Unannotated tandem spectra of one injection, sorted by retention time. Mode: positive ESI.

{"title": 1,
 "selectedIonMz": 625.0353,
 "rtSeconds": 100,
 "ms2": [
  {"moz": 331.952, "relInt": 2},
  {"moz": 393.969, "relInt": 4},
  {"moz": 413.976, "relInt": 2},
  {"moz": 415.971, "relInt": 2},
  {"moz": 455.986, "relInt": 2},
  {"moz": 475.993, "relInt": 4},
  {"moz": 477.988, "relInt": 5},
  {"moz": 540.005, "relInt": 12},
  {"moz": 541.006, "relInt": 3},
  {"moz": 558.015, "relInt": 5},
  {"moz": 622.028, "relInt": 100},
  {"moz": 623.031, "relInt": 32}
]}

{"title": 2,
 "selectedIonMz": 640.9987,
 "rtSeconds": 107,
 "ms2": [
  {"moz": 123.999, "relInt": 18},
  {"moz": 270.903, "relInt": 17},
  {"moz": 323.801, "relInt": 23},
  {"moz": 352.976, "relInt": 23},
  {"moz": 354.939, "relInt": 18},
  {"moz": 443.150, "relInt": 21},
  {"moz": 472.166, "relInt": 17},
  {"moz": 499.008, "relInt": 17},
  {"moz": 562.002, "relInt": 27},
  {"moz": 582.009, "relInt": 26},
  {"moz": 597.718, "relInt": 20},
  {"moz": 602.021, "relInt": 100},
  {"moz": 603.026, "relInt": 38},
  {"moz": 637.958, "relInt": 25}
]}

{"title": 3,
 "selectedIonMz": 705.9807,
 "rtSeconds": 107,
 "ms2": [
  {"moz": 302.903, "relInt": 13},
  {"moz": 451.011, "relInt": 16},
  {"moz": 518.001, "relInt": 20},
  {"moz": 535.353, "relInt": 13},
  {"moz": 567.786, "relInt": 17},
  {"moz": 585.729, "relInt": 13},
  {"moz": 602.017, "relInt": 100},
  {"moz": 622.030, "relInt": 14},
  {"moz": 623.052, "relInt": 13},
  {"moz": 637.989, "relInt": 15},
  {"moz": 644.005, "relInt": 48},
  {"moz": 690.014, "relInt": 15},
  {"moz": 703.965, "relInt": 14},
  {"moz": 705.977, "relInt": 70}
]}

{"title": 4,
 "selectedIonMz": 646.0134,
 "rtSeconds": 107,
 "ms2": [
  {"moz": 206.991, "relInt": 7},
  {"moz": 333.144, "relInt": 8},
  {"moz": 341.245, "relInt": 11},
  {"moz": 382.914, "relInt": 9},
  {"moz": 400.100, "relInt": 9},
  {"moz": 432.402, "relInt": 7},
  {"moz": 474.797, "relInt": 12},
  {"moz": 480.576, "relInt": 9},
  {"moz": 494.266, "relInt": 7},
  {"moz": 506.751, "relInt": 7},
  {"moz": 520.298, "relInt": 7},
  {"moz": 572.077, "relInt": 8},
  {"moz": 572.434, "relInt": 8},
  {"moz": 644.009, "relInt": 100}
]}

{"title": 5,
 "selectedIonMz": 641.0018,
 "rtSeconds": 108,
 "ms2": [
  {"moz": 381.130, "relInt": 10},
  {"moz": 455.984, "relInt": 17},
  {"moz": 507.969, "relInt": 10},
  {"moz": 520.021, "relInt": 11},
  {"moz": 540.004, "relInt": 12},
  {"moz": 562.009, "relInt": 12},
  {"moz": 574.205, "relInt": 12},
  {"moz": 599.941, "relInt": 10},
  {"moz": 601.930, "relInt": 13},
  {"moz": 602.021, "relInt": 100},
  {"moz": 603.017, "relInt": 21},
  {"moz": 603.106, "relInt": 13},
  {"moz": 622.037, "relInt": 11},
  {"moz": 630.992, "relInt": 10}
]}

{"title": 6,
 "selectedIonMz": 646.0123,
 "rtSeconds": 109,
 "ms2": [
  {"moz": 316.979, "relInt": 8},
  {"moz": 317.185, "relInt": 6},
  {"moz": 358.879, "relInt": 11},
  {"moz": 396.841, "relInt": 7},
  {"moz": 413.024, "relInt": 8},
  {"moz": 426.366, "relInt": 7},
  {"moz": 427.274, "relInt": 10},
  {"moz": 449.788, "relInt": 8},
  {"moz": 455.485, "relInt": 7},
  {"moz": 470.979, "relInt": 7},
  {"moz": 484.480, "relInt": 6},
  {"moz": 538.347, "relInt": 6},
  {"moz": 567.208, "relInt": 7},
  {"moz": 644.008, "relInt": 100}
]}

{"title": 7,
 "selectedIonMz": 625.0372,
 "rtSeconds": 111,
 "ms2": [
  {"moz": 331.952, "relInt": 3},
  {"moz": 393.971, "relInt": 4},
  {"moz": 413.976, "relInt": 2},
  {"moz": 415.971, "relInt": 3},
  {"moz": 455.985, "relInt": 4},
  {"moz": 475.992, "relInt": 3},
  {"moz": 477.989, "relInt": 6},
  {"moz": 540.005, "relInt": 15},
  {"moz": 541.008, "relInt": 4},
  {"moz": 558.015, "relInt": 4},
  {"moz": 622.029, "relInt": 100},
  {"moz": 623.031, "relInt": 34}
]}

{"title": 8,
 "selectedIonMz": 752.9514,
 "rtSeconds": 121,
 "ms2": [
  {"moz": 129.053, "relInt": 100},
  {"moz": 540.008, "relInt": 27},
  {"moz": 602.020, "relInt": 22},
  {"moz": 603.022, "relInt": 21},
  {"moz": 604.019, "relInt": 22},
  {"moz": 622.031, "relInt": 22},
  {"moz": 644.015, "relInt": 20},
  {"moz": 705.976, "relInt": 52},
  {"moz": 706.982, "relInt": 33},
  {"moz": 709.919, "relInt": 23},
  {"moz": 713.955, "relInt": 27},
  {"moz": 729.933, "relInt": 27},
  {"moz": 731.925, "relInt": 18},
  {"moz": 747.954, "relInt": 20}
]}

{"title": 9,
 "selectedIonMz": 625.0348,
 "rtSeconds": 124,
 "ms2": [
  {"moz": 331.953, "relInt": 2},
  {"moz": 351.960, "relInt": 2},
  {"moz": 393.970, "relInt": 4},
  {"moz": 413.976, "relInt": 3},
  {"moz": 415.970, "relInt": 3},
  {"moz": 455.986, "relInt": 4},
  {"moz": 475.992, "relInt": 4},
  {"moz": 477.988, "relInt": 7},
  {"moz": 540.005, "relInt": 14},
  {"moz": 541.007, "relInt": 5},
  {"moz": 558.015, "relInt": 6},
  {"moz": 622.029, "relInt": 100},
  {"moz": 623.031, "relInt": 36}
]}

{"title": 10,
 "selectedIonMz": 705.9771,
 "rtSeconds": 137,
 "ms2": [
  {"moz": 115.039, "relInt": 14},
  {"moz": 345.120, "relInt": 11},
  {"moz": 472.918, "relInt": 11},
  {"moz": 545.706, "relInt": 13},
  {"moz": 582.027, "relInt": 17},
  {"moz": 595.984, "relInt": 11},
  {"moz": 602.023, "relInt": 71},
  {"moz": 603.035, "relInt": 19},
  {"moz": 622.027, "relInt": 19},
  {"moz": 643.025, "relInt": 11},
  {"moz": 644.013, "relInt": 19},
  {"moz": 645.016, "relInt": 11},
  {"moz": 685.961, "relInt": 28},
  {"moz": 705.977, "relInt": 100}
]}

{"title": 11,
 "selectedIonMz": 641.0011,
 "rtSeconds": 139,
 "ms2": [
  {"moz": 140.991, "relInt": 14},
  {"moz": 238.981, "relInt": 13},
  {"moz": 288.983, "relInt": 13},
  {"moz": 369.407, "relInt": 14},
  {"moz": 382.902, "relInt": 14},
  {"moz": 389.023, "relInt": 13},
  {"moz": 440.205, "relInt": 13},
  {"moz": 455.985, "relInt": 19},
  {"moz": 540.007, "relInt": 18},
  {"moz": 551.799, "relInt": 12},
  {"moz": 582.016, "relInt": 31},
  {"moz": 582.087, "relInt": 13},
  {"moz": 602.020, "relInt": 100},
  {"moz": 638.983, "relInt": 13}
]}

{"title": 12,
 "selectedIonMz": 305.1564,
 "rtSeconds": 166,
 "ms2": [
  {"moz": 105.072, "relInt": 10},
  {"moz": 107.050, "relInt": 11},
  {"moz": 131.000, "relInt": 9},
  {"moz": 132.980, "relInt": 11},
  {"moz": 136.948, "relInt": 9},
  {"moz": 140.946, "relInt": 11},
  {"moz": 163.033, "relInt": 9},
  {"moz": 166.047, "relInt": 9},
  {"moz": 175.112, "relInt": 9},
  {"moz": 222.017, "relInt": 9},
  {"moz": 242.894, "relInt": 10},
  {"moz": 244.921, "relInt": 10},
  {"moz": 260.937, "relInt": 10},
  {"moz": 305.155, "relInt": 100}
]}

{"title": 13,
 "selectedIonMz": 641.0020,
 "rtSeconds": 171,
 "ms2": [
  {"moz": 347.999, "relInt": 15},
  {"moz": 393.977, "relInt": 13},
  {"moz": 436.043, "relInt": 13},
  {"moz": 452.460, "relInt": 12},
  {"moz": 519.994, "relInt": 17},
  {"moz": 521.990, "relInt": 22},
  {"moz": 540.008, "relInt": 30},
  {"moz": 562.002, "relInt": 14},
  {"moz": 582.017, "relInt": 24},
  {"moz": 602.017, "relInt": 100},
  {"moz": 603.027, "relInt": 15},
  {"moz": 604.032, "relInt": 18},
  {"moz": 619.974, "relInt": 13},
  {"moz": 622.020, "relInt": 13}
]}

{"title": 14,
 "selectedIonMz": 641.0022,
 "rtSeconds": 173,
 "ms2": [
  {"moz": 172.099, "relInt": 12},
  {"moz": 297.992, "relInt": 9},
  {"moz": 309.048, "relInt": 10},
  {"moz": 421.221, "relInt": 13},
  {"moz": 439.429, "relInt": 10},
  {"moz": 455.997, "relInt": 16},
  {"moz": 502.196, "relInt": 10},
  {"moz": 511.254, "relInt": 12},
  {"moz": 518.016, "relInt": 11},
  {"moz": 520.005, "relInt": 12},
  {"moz": 538.008, "relInt": 12},
  {"moz": 540.007, "relInt": 21},
  {"moz": 602.023, "relInt": 100},
  {"moz": 603.028, "relInt": 17}
]}

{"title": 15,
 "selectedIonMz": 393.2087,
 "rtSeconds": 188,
 "ms2": [
  {"moz": 98.981, "relInt": 9},
  {"moz": 100.971, "relInt": 9},
  {"moz": 101.063, "relInt": 9},
  {"moz": 149.024, "relInt": 13},
  {"moz": 151.054, "relInt": 8},
  {"moz": 169.092, "relInt": 8},
  {"moz": 171.115, "relInt": 9},
  {"moz": 183.015, "relInt": 8},
  {"moz": 239.073, "relInt": 9},
  {"moz": 243.948, "relInt": 8},
  {"moz": 291.982, "relInt": 8},
  {"moz": 308.920, "relInt": 8},
  {"moz": 343.047, "relInt": 8},
  {"moz": 393.208, "relInt": 100}
]}

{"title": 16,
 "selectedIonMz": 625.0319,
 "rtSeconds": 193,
 "ms2": [
  {"moz": 393.970, "relInt": 5},
  {"moz": 413.975, "relInt": 3},
  {"moz": 415.973, "relInt": 3},
  {"moz": 455.985, "relInt": 4},
  {"moz": 475.995, "relInt": 3},
  {"moz": 477.988, "relInt": 6},
  {"moz": 540.004, "relInt": 17},
  {"moz": 541.008, "relInt": 4},
  {"moz": 558.017, "relInt": 5},
  {"moz": 622.028, "relInt": 100},
  {"moz": 623.031, "relInt": 33}
]}

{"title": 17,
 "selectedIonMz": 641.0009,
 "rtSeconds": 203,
 "ms2": [
  {"moz": 102.981, "relInt": 25},
  {"moz": 149.083, "relInt": 18},
  {"moz": 172.098, "relInt": 28},
  {"moz": 201.127, "relInt": 17},
  {"moz": 253.074, "relInt": 18},
  {"moz": 268.941, "relInt": 17},
  {"moz": 443.862, "relInt": 16},
  {"moz": 518.004, "relInt": 20},
  {"moz": 547.370, "relInt": 18},
  {"moz": 562.010, "relInt": 18},
  {"moz": 582.002, "relInt": 21},
  {"moz": 602.022, "relInt": 100},
  {"moz": 603.021, "relInt": 38},
  {"moz": 622.027, "relInt": 31}
]}

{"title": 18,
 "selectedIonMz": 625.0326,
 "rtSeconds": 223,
 "ms2": [
  {"moz": 331.952, "relInt": 2},
  {"moz": 393.970, "relInt": 3},
  {"moz": 413.974, "relInt": 3},
  {"moz": 415.970, "relInt": 2},
  {"moz": 455.987, "relInt": 4},
  {"moz": 475.994, "relInt": 4},
  {"moz": 477.989, "relInt": 6},
  {"moz": 540.006, "relInt": 15},
  {"moz": 541.007, "relInt": 4},
  {"moz": 558.014, "relInt": 4},
  {"moz": 622.028, "relInt": 100},
  {"moz": 623.030, "relInt": 33}
]}

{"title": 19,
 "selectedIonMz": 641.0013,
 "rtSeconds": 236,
 "ms2": [
  {"moz": 180.101, "relInt": 14},
  {"moz": 283.112, "relInt": 14},
  {"moz": 319.021, "relInt": 13},
  {"moz": 343.132, "relInt": 14},
  {"moz": 394.022, "relInt": 15},
  {"moz": 418.968, "relInt": 14},
  {"moz": 421.062, "relInt": 13},
  {"moz": 497.036, "relInt": 13},
  {"moz": 506.294, "relInt": 13},
  {"moz": 592.944, "relInt": 14},
  {"moz": 602.020, "relInt": 100},
  {"moz": 603.027, "relInt": 14},
  {"moz": 620.023, "relInt": 15},
  {"moz": 622.028, "relInt": 13}
]}

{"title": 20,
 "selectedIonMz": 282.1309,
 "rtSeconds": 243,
 "ms2": [
  {"moz": 87.042, "relInt": 25},
  {"moz": 101.060, "relInt": 100},
  {"moz": 102.063, "relInt": 22},
  {"moz": 111.079, "relInt": 13},
  {"moz": 126.093, "relInt": 11},
  {"moz": 141.024, "relInt": 20},
  {"moz": 147.049, "relInt": 11},
  {"moz": 165.091, "relInt": 11},
  {"moz": 173.073, "relInt": 11},
  {"moz": 186.110, "relInt": 36},
  {"moz": 210.118, "relInt": 13},
  {"moz": 211.105, "relInt": 13},
  {"moz": 225.046, "relInt": 12},
  {"moz": 280.276, "relInt": 11}
]}

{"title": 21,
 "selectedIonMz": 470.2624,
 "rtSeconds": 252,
 "ms2": [
  {"moz": 95.088, "relInt": 14},
  {"moz": 145.108, "relInt": 10},
  {"moz": 164.078, "relInt": 8},
  {"moz": 166.085, "relInt": 14},
  {"moz": 172.095, "relInt": 9},
  {"moz": 180.101, "relInt": 10},
  {"moz": 227.114, "relInt": 7},
  {"moz": 301.153, "relInt": 11},
  {"moz": 302.169, "relInt": 8},
  {"moz": 345.180, "relInt": 100},
  {"moz": 346.182, "relInt": 12},
  {"moz": 415.172, "relInt": 8},
  {"moz": 460.169, "relInt": 8},
  {"moz": 470.264, "relInt": 48}
]}

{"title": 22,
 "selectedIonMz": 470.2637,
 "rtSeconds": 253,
 "ms2": [
  {"moz": 125.991, "relInt": 9},
  {"moz": 126.091, "relInt": 12},
  {"moz": 166.086, "relInt": 8},
  {"moz": 172.098, "relInt": 9},
  {"moz": 180.102, "relInt": 10},
  {"moz": 200.124, "relInt": 8},
  {"moz": 285.159, "relInt": 11},
  {"moz": 286.161, "relInt": 8},
  {"moz": 301.152, "relInt": 8},
  {"moz": 344.169, "relInt": 13},
  {"moz": 345.180, "relInt": 100},
  {"moz": 347.187, "relInt": 11},
  {"moz": 377.066, "relInt": 8},
  {"moz": 470.261, "relInt": 42}
]}

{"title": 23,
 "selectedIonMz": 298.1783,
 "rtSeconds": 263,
 "ms2": [
  {"moz": 126.090, "relInt": 34},
  {"moz": 148.072, "relInt": 17},
  {"moz": 166.085, "relInt": 52},
  {"moz": 180.099, "relInt": 25},
  {"moz": 211.126, "relInt": 31},
  {"moz": 212.133, "relInt": 44},
  {"moz": 213.137, "relInt": 35},
  {"moz": 225.141, "relInt": 19},
  {"moz": 226.146, "relInt": 29},
  {"moz": 257.126, "relInt": 18},
  {"moz": 271.143, "relInt": 34},
  {"moz": 272.154, "relInt": 27},
  {"moz": 285.159, "relInt": 100},
  {"moz": 286.167, "relInt": 20}
]}

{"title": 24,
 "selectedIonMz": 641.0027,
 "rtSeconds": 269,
 "ms2": [
  {"moz": 126.999, "relInt": 14},
  {"moz": 181.049, "relInt": 15},
  {"moz": 185.089, "relInt": 16},
  {"moz": 284.248, "relInt": 16},
  {"moz": 309.121, "relInt": 18},
  {"moz": 372.969, "relInt": 14},
  {"moz": 449.404, "relInt": 16},
  {"moz": 478.817, "relInt": 14},
  {"moz": 487.434, "relInt": 14},
  {"moz": 540.002, "relInt": 13},
  {"moz": 562.026, "relInt": 20},
  {"moz": 570.817, "relInt": 14},
  {"moz": 602.023, "relInt": 100},
  {"moz": 603.060, "relInt": 18}
]}

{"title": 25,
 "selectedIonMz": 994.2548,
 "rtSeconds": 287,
 "ms2": [
  {"moz": 179.003, "relInt": 16},
  {"moz": 373.234, "relInt": 100},
  {"moz": 374.243, "relInt": 26},
  {"moz": 532.247, "relInt": 15},
  {"moz": 573.059, "relInt": 12},
  {"moz": 622.028, "relInt": 16},
  {"moz": 623.021, "relInt": 12},
  {"moz": 644.010, "relInt": 84},
  {"moz": 645.001, "relInt": 16},
  {"moz": 745.396, "relInt": 14},
  {"moz": 800.726, "relInt": 16},
  {"moz": 803.728, "relInt": 12},
  {"moz": 866.854, "relInt": 12},
  {"moz": 982.866, "relInt": 13}
]}

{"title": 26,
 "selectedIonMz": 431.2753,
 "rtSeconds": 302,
 "ms2": [
  {"moz": 95.082, "relInt": 20},
  {"moz": 96.089, "relInt": 14},
  {"moz": 105.071, "relInt": 20},
  {"moz": 109.103, "relInt": 14},
  {"moz": 110.977, "relInt": 14},
  {"moz": 153.096, "relInt": 14},
  {"moz": 175.112, "relInt": 13},
  {"moz": 180.106, "relInt": 14},
  {"moz": 206.117, "relInt": 15},
  {"moz": 217.194, "relInt": 15},
  {"moz": 225.168, "relInt": 18},
  {"moz": 411.280, "relInt": 15},
  {"moz": 429.261, "relInt": 31},
  {"moz": 431.274, "relInt": 100}
]}

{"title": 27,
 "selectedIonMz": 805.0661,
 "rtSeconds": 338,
 "ms2": [
  {"moz": 189.164, "relInt": 4},
  {"moz": 203.180, "relInt": 4},
  {"moz": 357.278, "relInt": 51},
  {"moz": 358.280, "relInt": 15},
  {"moz": 413.264, "relInt": 60},
  {"moz": 414.270, "relInt": 12},
  {"moz": 415.281, "relInt": 100},
  {"moz": 416.283, "relInt": 24},
  {"moz": 417.283, "relInt": 6},
  {"moz": 431.243, "relInt": 14},
  {"moz": 433.281, "relInt": 6},
  {"moz": 449.258, "relInt": 47},
  {"moz": 450.260, "relInt": 8},
  {"moz": 787.508, "relInt": 7}
]}

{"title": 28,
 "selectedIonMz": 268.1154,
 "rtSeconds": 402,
 "ms2": [
  {"moz": 87.042, "relInt": 10},
  {"moz": 98.985, "relInt": 100},
  {"moz": 116.970, "relInt": 9},
  {"moz": 130.039, "relInt": 8},
  {"moz": 133.091, "relInt": 10},
  {"moz": 134.973, "relInt": 9},
  {"moz": 135.022, "relInt": 11},
  {"moz": 148.087, "relInt": 8},
  {"moz": 151.051, "relInt": 10},
  {"moz": 163.033, "relInt": 10},
  {"moz": 186.046, "relInt": 9},
  {"moz": 189.049, "relInt": 9},
  {"moz": 199.941, "relInt": 12},
  {"moz": 221.168, "relInt": 10}
]}

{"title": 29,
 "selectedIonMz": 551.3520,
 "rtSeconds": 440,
 "ms2": [
  {"moz": 109.104, "relInt": 7},
  {"moz": 128.958, "relInt": 5},
  {"moz": 141.003, "relInt": 8},
  {"moz": 171.063, "relInt": 6},
  {"moz": 184.117, "relInt": 7},
  {"moz": 199.094, "relInt": 8},
  {"moz": 224.036, "relInt": 5},
  {"moz": 287.149, "relInt": 5},
  {"moz": 303.311, "relInt": 5},
  {"moz": 322.925, "relInt": 5},
  {"moz": 371.098, "relInt": 7},
  {"moz": 457.822, "relInt": 6},
  {"moz": 492.235, "relInt": 5},
  {"moz": 551.353, "relInt": 100}
]}

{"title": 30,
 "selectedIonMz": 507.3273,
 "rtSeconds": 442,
 "ms2": [
  {"moz": 107.963, "relInt": 8},
  {"moz": 155.078, "relInt": 9},
  {"moz": 203.029, "relInt": 6},
  {"moz": 203.108, "relInt": 6},
  {"moz": 233.052, "relInt": 6},
  {"moz": 235.902, "relInt": 6},
  {"moz": 262.968, "relInt": 8},
  {"moz": 297.076, "relInt": 6},
  {"moz": 383.330, "relInt": 5},
  {"moz": 389.800, "relInt": 7},
  {"moz": 421.217, "relInt": 15},
  {"moz": 421.246, "relInt": 9},
  {"moz": 421.793, "relInt": 6},
  {"moz": 507.326, "relInt": 100}
]}

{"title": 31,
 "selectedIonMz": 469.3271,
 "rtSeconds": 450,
 "ms2": [
  {"moz": 95.084, "relInt": 7},
  {"moz": 98.976, "relInt": 9},
  {"moz": 147.117, "relInt": 10},
  {"moz": 151.147, "relInt": 7},
  {"moz": 172.099, "relInt": 8},
  {"moz": 203.020, "relInt": 6},
  {"moz": 328.966, "relInt": 7},
  {"moz": 342.999, "relInt": 8},
  {"moz": 345.866, "relInt": 7},
  {"moz": 370.834, "relInt": 7},
  {"moz": 384.460, "relInt": 7},
  {"moz": 399.829, "relInt": 7},
  {"moz": 429.192, "relInt": 7},
  {"moz": 469.327, "relInt": 100}
]}

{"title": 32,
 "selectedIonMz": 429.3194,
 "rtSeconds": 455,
 "ms2": [
  {"moz": 81.071, "relInt": 7},
  {"moz": 107.965, "relInt": 6},
  {"moz": 145.105, "relInt": 5},
  {"moz": 160.956, "relInt": 6},
  {"moz": 175.156, "relInt": 8},
  {"moz": 190.160, "relInt": 7},
  {"moz": 199.127, "relInt": 6},
  {"moz": 234.030, "relInt": 6},
  {"moz": 246.199, "relInt": 6},
  {"moz": 311.293, "relInt": 25},
  {"moz": 382.323, "relInt": 6},
  {"moz": 389.968, "relInt": 5},
  {"moz": 427.315, "relInt": 5},
  {"moz": 429.321, "relInt": 100}
]}

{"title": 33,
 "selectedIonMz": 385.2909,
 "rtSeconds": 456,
 "ms2": [
  {"moz": 81.068, "relInt": 7},
  {"moz": 124.092, "relInt": 15},
  {"moz": 133.102, "relInt": 8},
  {"moz": 146.941, "relInt": 6},
  {"moz": 170.959, "relInt": 8},
  {"moz": 229.919, "relInt": 9},
  {"moz": 247.933, "relInt": 8},
  {"moz": 301.023, "relInt": 7},
  {"moz": 324.324, "relInt": 9},
  {"moz": 331.879, "relInt": 7},
  {"moz": 333.943, "relInt": 7},
  {"moz": 362.194, "relInt": 7},
  {"moz": 383.279, "relInt": 9},
  {"moz": 385.290, "relInt": 100}
]}

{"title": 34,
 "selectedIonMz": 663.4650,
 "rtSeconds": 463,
 "ms2": [
  {"moz": 107.965, "relInt": 10},
  {"moz": 162.060, "relInt": 9},
  {"moz": 164.917, "relInt": 7},
  {"moz": 250.809, "relInt": 9},
  {"moz": 355.269, "relInt": 11},
  {"moz": 361.169, "relInt": 8},
  {"moz": 384.792, "relInt": 7},
  {"moz": 401.720, "relInt": 8},
  {"moz": 436.239, "relInt": 8},
  {"moz": 437.016, "relInt": 8},
  {"moz": 521.156, "relInt": 8},
  {"moz": 619.094, "relInt": 8},
  {"moz": 641.962, "relInt": 7},
  {"moz": 663.466, "relInt": 100}
]}

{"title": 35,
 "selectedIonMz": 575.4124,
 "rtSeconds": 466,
 "ms2": [
  {"moz": 128.978, "relInt": 11},
  {"moz": 132.992, "relInt": 7},
  {"moz": 164.922, "relInt": 11},
  {"moz": 194.087, "relInt": 6},
  {"moz": 199.141, "relInt": 6},
  {"moz": 237.937, "relInt": 8},
  {"moz": 279.096, "relInt": 7},
  {"moz": 336.032, "relInt": 7},
  {"moz": 397.072, "relInt": 8},
  {"moz": 407.234, "relInt": 6},
  {"moz": 421.043, "relInt": 6},
  {"moz": 430.775, "relInt": 7},
  {"moz": 450.117, "relInt": 7},
  {"moz": 575.411, "relInt": 100}
]}

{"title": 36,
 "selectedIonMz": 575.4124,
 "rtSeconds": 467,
 "ms2": [
  {"moz": 120.965, "relInt": 7},
  {"moz": 133.084, "relInt": 9},
  {"moz": 172.101, "relInt": 11},
  {"moz": 225.219, "relInt": 9},
  {"moz": 276.892, "relInt": 8},
  {"moz": 287.057, "relInt": 8},
  {"moz": 343.217, "relInt": 9},
  {"moz": 372.171, "relInt": 7},
  {"moz": 381.162, "relInt": 8},
  {"moz": 417.273, "relInt": 8},
  {"moz": 487.575, "relInt": 7},
  {"moz": 535.979, "relInt": 7},
  {"moz": 572.025, "relInt": 11},
  {"moz": 575.412, "relInt": 100}
]}

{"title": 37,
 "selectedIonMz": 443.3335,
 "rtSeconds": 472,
 "ms2": [
  {"moz": 107.089, "relInt": 6},
  {"moz": 119.085, "relInt": 7},
  {"moz": 175.035, "relInt": 6},
  {"moz": 177.008, "relInt": 7},
  {"moz": 202.986, "relInt": 7},
  {"moz": 243.120, "relInt": 6},
  {"moz": 283.956, "relInt": 7},
  {"moz": 297.903, "relInt": 7},
  {"moz": 318.003, "relInt": 6},
  {"moz": 320.924, "relInt": 6},
  {"moz": 331.217, "relInt": 12},
  {"moz": 343.198, "relInt": 6},
  {"moz": 385.209, "relInt": 6},
  {"moz": 443.332, "relInt": 100}
]}

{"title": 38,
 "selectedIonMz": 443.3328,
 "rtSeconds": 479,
 "ms2": [
  {"moz": 117.957, "relInt": 14},
  {"moz": 158.031, "relInt": 15},
  {"moz": 177.167, "relInt": 16},
  {"moz": 184.892, "relInt": 15},
  {"moz": 243.052, "relInt": 25},
  {"moz": 274.133, "relInt": 16},
  {"moz": 300.110, "relInt": 16},
  {"moz": 312.286, "relInt": 15},
  {"moz": 312.848, "relInt": 15},
  {"moz": 337.060, "relInt": 16},
  {"moz": 339.082, "relInt": 15},
  {"moz": 361.136, "relInt": 16},
  {"moz": 374.099, "relInt": 15},
  {"moz": 443.335, "relInt": 100}
]}

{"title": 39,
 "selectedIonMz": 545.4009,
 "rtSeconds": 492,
 "ms2": [
  {"moz": 126.064, "relInt": 8},
  {"moz": 141.001, "relInt": 10},
  {"moz": 142.950, "relInt": 8},
  {"moz": 184.025, "relInt": 10},
  {"moz": 184.888, "relInt": 9},
  {"moz": 207.135, "relInt": 7},
  {"moz": 248.980, "relInt": 8},
  {"moz": 249.897, "relInt": 10},
  {"moz": 254.099, "relInt": 9},
  {"moz": 282.982, "relInt": 8},
  {"moz": 298.882, "relInt": 8},
  {"moz": 330.891, "relInt": 8},
  {"moz": 349.178, "relInt": 10},
  {"moz": 545.403, "relInt": 100}
]}

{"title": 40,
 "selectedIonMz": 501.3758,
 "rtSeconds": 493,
 "ms2": [
  {"moz": 99.989, "relInt": 8},
  {"moz": 101.059, "relInt": 7},
  {"moz": 131.087, "relInt": 10},
  {"moz": 164.926, "relInt": 8},
  {"moz": 172.096, "relInt": 7},
  {"moz": 234.972, "relInt": 8},
  {"moz": 260.938, "relInt": 7},
  {"moz": 290.195, "relInt": 7},
  {"moz": 299.047, "relInt": 9},
  {"moz": 322.818, "relInt": 7},
  {"moz": 327.234, "relInt": 10},
  {"moz": 362.020, "relInt": 8},
  {"moz": 383.101, "relInt": 7},
  {"moz": 501.376, "relInt": 100}
]}

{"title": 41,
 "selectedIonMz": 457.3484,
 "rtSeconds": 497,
 "ms2": [
  {"moz": 107.971, "relInt": 13},
  {"moz": 135.108, "relInt": 13},
  {"moz": 167.013, "relInt": 10},
  {"moz": 172.097, "relInt": 18},
  {"moz": 198.967, "relInt": 10},
  {"moz": 234.113, "relInt": 12},
  {"moz": 262.988, "relInt": 12},
  {"moz": 270.119, "relInt": 11},
  {"moz": 289.041, "relInt": 11},
  {"moz": 314.119, "relInt": 11},
  {"moz": 315.092, "relInt": 11},
  {"moz": 415.221, "relInt": 14},
  {"moz": 418.158, "relInt": 16},
  {"moz": 457.348, "relInt": 100}
]}

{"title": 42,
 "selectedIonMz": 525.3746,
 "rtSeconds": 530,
 "ms2": [
  {"moz": 147.003, "relInt": 8},
  {"moz": 173.084, "relInt": 7},
  {"moz": 184.890, "relInt": 7},
  {"moz": 190.053, "relInt": 7},
  {"moz": 200.969, "relInt": 7},
  {"moz": 207.072, "relInt": 7},
  {"moz": 208.941, "relInt": 7},
  {"moz": 247.117, "relInt": 8},
  {"moz": 281.139, "relInt": 8},
  {"moz": 315.166, "relInt": 7},
  {"moz": 387.918, "relInt": 7},
  {"moz": 496.824, "relInt": 7},
  {"moz": 523.600, "relInt": 9},
  {"moz": 525.375, "relInt": 100}
]}

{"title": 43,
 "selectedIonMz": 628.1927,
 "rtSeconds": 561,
 "ms2": [
  {"moz": 149.046, "relInt": 15},
  {"moz": 223.063, "relInt": 63},
  {"moz": 224.063, "relInt": 13},
  {"moz": 225.044, "relInt": 30},
  {"moz": 281.051, "relInt": 21},
  {"moz": 285.010, "relInt": 23},
  {"moz": 299.062, "relInt": 43},
  {"moz": 300.062, "relInt": 20},
  {"moz": 301.058, "relInt": 14},
  {"moz": 355.068, "relInt": 100},
  {"moz": 356.072, "relInt": 24},
  {"moz": 357.068, "relInt": 27},
  {"moz": 359.030, "relInt": 18},
  {"moz": 371.096, "relInt": 19}
]}

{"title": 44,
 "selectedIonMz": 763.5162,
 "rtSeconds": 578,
 "ms2": [
  {"moz": 98.070, "relInt": 9},
  {"moz": 101.071, "relInt": 100},
  {"moz": 101.105, "relInt": 10},
  {"moz": 102.041, "relInt": 9},
  {"moz": 157.105, "relInt": 9},
  {"moz": 191.143, "relInt": 9},
  {"moz": 206.146, "relInt": 9},
  {"moz": 252.917, "relInt": 10},
  {"moz": 271.981, "relInt": 9},
  {"moz": 411.042, "relInt": 10},
  {"moz": 431.732, "relInt": 11},
  {"moz": 486.149, "relInt": 9},
  {"moz": 551.315, "relInt": 11},
  {"moz": 608.385, "relInt": 10}
]}

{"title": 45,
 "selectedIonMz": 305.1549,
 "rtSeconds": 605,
 "ms2": [
  {"moz": 105.071, "relInt": 10},
  {"moz": 107.070, "relInt": 10},
  {"moz": 132.987, "relInt": 10},
  {"moz": 136.074, "relInt": 19},
  {"moz": 145.100, "relInt": 10},
  {"moz": 167.083, "relInt": 10},
  {"moz": 177.103, "relInt": 11},
  {"moz": 193.151, "relInt": 10},
  {"moz": 226.111, "relInt": 11},
  {"moz": 248.107, "relInt": 13},
  {"moz": 259.077, "relInt": 10},
  {"moz": 303.134, "relInt": 15},
  {"moz": 303.182, "relInt": 11},
  {"moz": 305.154, "relInt": 100}
]}

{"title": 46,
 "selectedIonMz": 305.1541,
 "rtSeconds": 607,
 "ms2": [
  {"moz": 80.949, "relInt": 10},
  {"moz": 87.977, "relInt": 8},
  {"moz": 117.963, "relInt": 8},
  {"moz": 139.050, "relInt": 9},
  {"moz": 149.034, "relInt": 11},
  {"moz": 168.066, "relInt": 10},
  {"moz": 179.077, "relInt": 10},
  {"moz": 203.152, "relInt": 8},
  {"moz": 214.057, "relInt": 10},
  {"moz": 234.120, "relInt": 8},
  {"moz": 235.058, "relInt": 10},
  {"moz": 253.146, "relInt": 10},
  {"moz": 303.137, "relInt": 10},
  {"moz": 305.157, "relInt": 100}
]}

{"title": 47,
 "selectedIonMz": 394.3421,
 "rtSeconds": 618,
 "ms2": [
  {"moz": 126.077, "relInt": 2},
  {"moz": 134.095, "relInt": 17},
  {"moz": 135.097, "relInt": 4},
  {"moz": 170.994, "relInt": 2},
  {"moz": 172.114, "relInt": 2},
  {"moz": 178.120, "relInt": 2},
  {"moz": 185.958, "relInt": 2},
  {"moz": 200.146, "relInt": 2},
  {"moz": 214.089, "relInt": 2},
  {"moz": 236.105, "relInt": 2},
  {"moz": 237.117, "relInt": 2},
  {"moz": 322.254, "relInt": 7},
  {"moz": 323.258, "relInt": 6},
  {"moz": 394.343, "relInt": 100}
]}

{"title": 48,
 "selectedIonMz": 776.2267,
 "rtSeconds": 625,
 "ms2": [
  {"moz": 223.061, "relInt": 53},
  {"moz": 266.997, "relInt": 16},
  {"moz": 281.050, "relInt": 26},
  {"moz": 282.052, "relInt": 29},
  {"moz": 285.012, "relInt": 26},
  {"moz": 299.059, "relInt": 26},
  {"moz": 300.055, "relInt": 20},
  {"moz": 341.019, "relInt": 24},
  {"moz": 355.067, "relInt": 100},
  {"moz": 356.071, "relInt": 39},
  {"moz": 357.065, "relInt": 25},
  {"moz": 359.024, "relInt": 34},
  {"moz": 372.102, "relInt": 22},
  {"moz": 429.083, "relInt": 21}
]}

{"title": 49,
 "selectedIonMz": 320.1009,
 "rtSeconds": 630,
 "ms2": [
  {"moz": 107.968, "relInt": 9},
  {"moz": 125.063, "relInt": 8},
  {"moz": 148.053, "relInt": 8},
  {"moz": 176.145, "relInt": 41},
  {"moz": 209.878, "relInt": 8},
  {"moz": 213.108, "relInt": 8},
  {"moz": 224.017, "relInt": 8},
  {"moz": 238.105, "relInt": 8},
  {"moz": 252.114, "relInt": 100},
  {"moz": 253.118, "relInt": 20},
  {"moz": 254.112, "relInt": 30},
  {"moz": 273.069, "relInt": 8},
  {"moz": 291.163, "relInt": 8},
  {"moz": 318.135, "relInt": 9}
]}

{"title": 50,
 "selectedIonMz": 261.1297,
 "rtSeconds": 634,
 "ms2": [
  {"moz": 93.061, "relInt": 15},
  {"moz": 106.078, "relInt": 15},
  {"moz": 111.046, "relInt": 11},
  {"moz": 136.101, "relInt": 23},
  {"moz": 142.076, "relInt": 15},
  {"moz": 148.080, "relInt": 13},
  {"moz": 150.063, "relInt": 20},
  {"moz": 161.124, "relInt": 15},
  {"moz": 175.122, "relInt": 12},
  {"moz": 219.122, "relInt": 17},
  {"moz": 219.167, "relInt": 12},
  {"moz": 244.134, "relInt": 11},
  {"moz": 245.138, "relInt": 11},
  {"moz": 261.129, "relInt": 100}
]}

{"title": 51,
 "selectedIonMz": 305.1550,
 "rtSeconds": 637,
 "ms2": [
  {"moz": 114.066, "relInt": 9},
  {"moz": 119.093, "relInt": 11},
  {"moz": 134.085, "relInt": 11},
  {"moz": 136.953, "relInt": 10},
  {"moz": 152.086, "relInt": 10},
  {"moz": 228.146, "relInt": 10},
  {"moz": 234.127, "relInt": 10},
  {"moz": 248.995, "relInt": 10},
  {"moz": 252.145, "relInt": 9},
  {"moz": 262.216, "relInt": 9},
  {"moz": 264.106, "relInt": 9},
  {"moz": 303.133, "relInt": 15},
  {"moz": 303.181, "relInt": 11},
  {"moz": 305.155, "relInt": 100}
]}

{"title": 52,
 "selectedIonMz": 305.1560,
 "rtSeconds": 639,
 "ms2": [
  {"moz": 104.059, "relInt": 9},
  {"moz": 113.058, "relInt": 10},
  {"moz": 120.065, "relInt": 9},
  {"moz": 151.051, "relInt": 8},
  {"moz": 169.081, "relInt": 11},
  {"moz": 186.105, "relInt": 8},
  {"moz": 203.167, "relInt": 10},
  {"moz": 205.126, "relInt": 10},
  {"moz": 205.868, "relInt": 11},
  {"moz": 206.976, "relInt": 11},
  {"moz": 229.111, "relInt": 9},
  {"moz": 271.220, "relInt": 9},
  {"moz": 303.139, "relInt": 20},
  {"moz": 305.155, "relInt": 100}
]}

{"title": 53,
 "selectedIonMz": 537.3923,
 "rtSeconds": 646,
 "ms2": [
  {"moz": 101.063, "relInt": 13},
  {"moz": 208.975, "relInt": 5},
  {"moz": 243.219, "relInt": 7},
  {"moz": 282.283, "relInt": 6},
  {"moz": 285.156, "relInt": 5},
  {"moz": 308.163, "relInt": 5},
  {"moz": 365.116, "relInt": 5},
  {"moz": 392.212, "relInt": 6},
  {"moz": 405.974, "relInt": 6},
  {"moz": 449.205, "relInt": 6},
  {"moz": 517.335, "relInt": 6},
  {"moz": 534.329, "relInt": 7},
  {"moz": 535.305, "relInt": 5},
  {"moz": 537.393, "relInt": 100}
]}

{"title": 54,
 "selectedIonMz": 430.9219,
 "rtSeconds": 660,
 "ms2": [
  {"moz": 90.916, "relInt": 10},
  {"moz": 90.978, "relInt": 66},
  {"moz": 158.967, "relInt": 100},
  {"moz": 176.164, "relInt": 10},
  {"moz": 195.101, "relInt": 10},
  {"moz": 203.098, "relInt": 10},
  {"moz": 216.014, "relInt": 12},
  {"moz": 226.954, "relInt": 78},
  {"moz": 227.964, "relInt": 12},
  {"moz": 347.224, "relInt": 10},
  {"moz": 361.158, "relInt": 9},
  {"moz": 416.182, "relInt": 10},
  {"moz": 428.239, "relInt": 11},
  {"moz": 429.257, "relInt": 21}
]}

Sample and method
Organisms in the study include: Homo sapiens, Rattus norvegicus
Instrument: maXis
Preparation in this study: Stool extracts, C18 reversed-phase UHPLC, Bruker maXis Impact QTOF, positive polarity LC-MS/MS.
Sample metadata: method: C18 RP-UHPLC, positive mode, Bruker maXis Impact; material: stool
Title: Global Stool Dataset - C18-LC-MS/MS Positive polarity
